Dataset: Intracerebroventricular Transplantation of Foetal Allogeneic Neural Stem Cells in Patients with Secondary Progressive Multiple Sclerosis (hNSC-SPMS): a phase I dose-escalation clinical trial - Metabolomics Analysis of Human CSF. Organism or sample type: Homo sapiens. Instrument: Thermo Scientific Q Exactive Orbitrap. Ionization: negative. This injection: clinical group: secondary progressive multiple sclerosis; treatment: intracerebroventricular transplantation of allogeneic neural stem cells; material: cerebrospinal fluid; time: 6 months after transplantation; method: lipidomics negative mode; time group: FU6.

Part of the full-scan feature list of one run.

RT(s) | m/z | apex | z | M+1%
265 | 273.9789 | 1.6e4 | - | -
265 | 497.1678 | 1.0e4 | - | -
265 | 475.3834 | 9.1e3 | - | -
265 | 271.9408 | 8.8e3 | - | -
265 | 177.1026 | 8.5e3 | - | -
265 | 164.9624 | 7.2e3 | - | -
265 | 212.9274 | 1.3e4 | - | -
265 | 169.0862 | 9.6e3 | - | -
265 | 192.8559 | 9.2e3 | - | -
266 | 437.2090 | 3.6e4 | - | -
266 | 306.2009 | 1.4e4 | - | -
266 | 279.2334 | 8.2e3 | - | -
266 | 454.2087 | 1.1e4 | - | -
267 | 263.9501 | 3.4e4 | - | -
267 | 302.1481 | 1.6e4 | - | -
267 | 527.2563 | 1.5e4 | - | -
267 | 397.2448 | 1.4e4 | - | -
267 | 301.0241 | 9.2e3 | - | -
267 | 220.0137 | 8.9e3 | - | -
267 | 228.1110 | 8.0e3 | - | -
267 | 291.2004 | 5.7e4 | 1 | 20
267 | 339.2003 | 4.9e4 | - | -
267 | 477.2138 | 3.5e4 | - | -
267 | 216.8803 | 2.2e4 | - | -
267 | 511.2342 | 2.0e4 | - | -
267 | 223.3755 | 1.9e4 | - | -
267 | 618.4851 | 9.5e3 | - | -
267 | 245.9838 | 8.4e3 | - | -
267 | 357.0144 | 8.2e3 | - | -
267 | 225.1857 | 8.1e3 | - | -
267 | 353.2004 | 7.8e3 | - | -
267 | 454.1724 | 1.3e4 | - | -
267 | 265.9473 | 1.2e4 | - | -
267 | 520.3933 | 1.1e4 | - | -
267 | 359.1503 | 1.1e4 | - | -
267 | 731.0132 | 1.1e4 | - | -
267 | 156.9899 | 8.2e3 | - | -
267 | 171.0656 | 7.9e3 | - | -
267 | 385.1728 | 6.8e3 | - | -
268 | 183.9302 | 1.6e4 | - | -
268 | 177.9675 | 1.5e4 | - | -
268 | 501.0876 | 1.4e4 | - | -
268 | 347.9740 | 1.1e4 | - | -
268 | 210.1245 | 7.6e3 | - | -
268 | 227.1077 | 4.2e4 | - | -
268 | 447.1345 | 2.0e4 | - | -
268 | 211.9529 | 2.0e4 | - | -
268 | 567.2970 | 1.7e4 | - | -
268 | 326.1881 | 1.7e4 | - | -
268 | 185.0926 | 9.8e3 | - | -
268 | 284.1619 | 9.2e3 | - | -
268 | 213.9259 | 7.6e3 | - | -
268 | 237.1243 | 6.5e3 | - | -
269 | 463.2345 | 2.0e4 | - | -
269 | 218.8762 | 1.2e4 | - | -
269 | 134.0460 | 8.0e3 | - | -
269 | 206.9741 | 3.1e4 | - | -
269 | 189.8609 | 2.5e4 | - | -
269 | 320.9978 | 1.7e4 | - | -
269 | 187.1333 | 9.9e3 | - | -
269 | 227.1400 | 8.2e3 | - | -
270 | 278.1881 | 1.7e4 | - | -
270 | 389.2919 | 1.2e4 | - | -
270 | 187.8842 | 9.4e3 | - | -
271 | 453.2054 | 3.1e4 | - | -
271 | 413.2225 | 1.2e4 | - | -
271 | 512.2373 | 9.2e3 | - | -
271 | 244.1554 | 8.7e3 | - | -
271 | 288.0310 | 7.3e4 | - | -
271 | 225.9264 | 6.3e4 | - | -
271 | 413.1551 | 5.6e4 | 1 | 27
271 | 453.1692 | 4.2e4 | - | -
271 | 126.9039 | 3.0e4 | - | -
271 | 245.8949 | 2.5e4 | - | -
271 | 567.0065 | 1.9e4 | - | -
271 | 191.8576 | 1.8e4 | - | -
271 | 144.8686 | 8.6e3 | - | -
271 | 425.0541 | 8.1e3 | - | -
271 | 320.9903 | 7.1e3 | - | -
271 | 311.1691 | 8.4e4 | - | -
271 | 551.0332 | 2.0e4 | - | -
271 | 485.0040 | 1.7e4 | - | -
271 | 168.9133 | 1.7e4 | - | -
271 | 154.9328 | 1.5e4 | - | -
271 | 633.0360 | 1.2e4 | - | -
271 | 582.9807 | 1.1e4 | - | -
271 | 227.9730 | 9.9e3 | - | -
271 | 357.0144 | 7.9e3 | - | -
271 | 585.2861 | 7.3e3 | - | -
271 | 575.1078 | 7.0e3 | - | -
272 | 277.1845 | 9.0e4 | - | -
272 | 211.9291 | 2.4e4 | - | -
272 | 659.3230 | 8.6e3 | - | -
272 | 646.1317 | 1.2e4 | - | -
272 | 279.1638 | 9.7e3 | - | -
272 | 187.1082 | 8.1e3 | - | -
272 | 171.0767 | 7.8e3 | - | -
272 | 367.3586 | 7.0e3 | - | -
272 | 166.0977 | 6.9e3 | - | -
273 | 421.1873 | 6.8e4 | 1 | 27
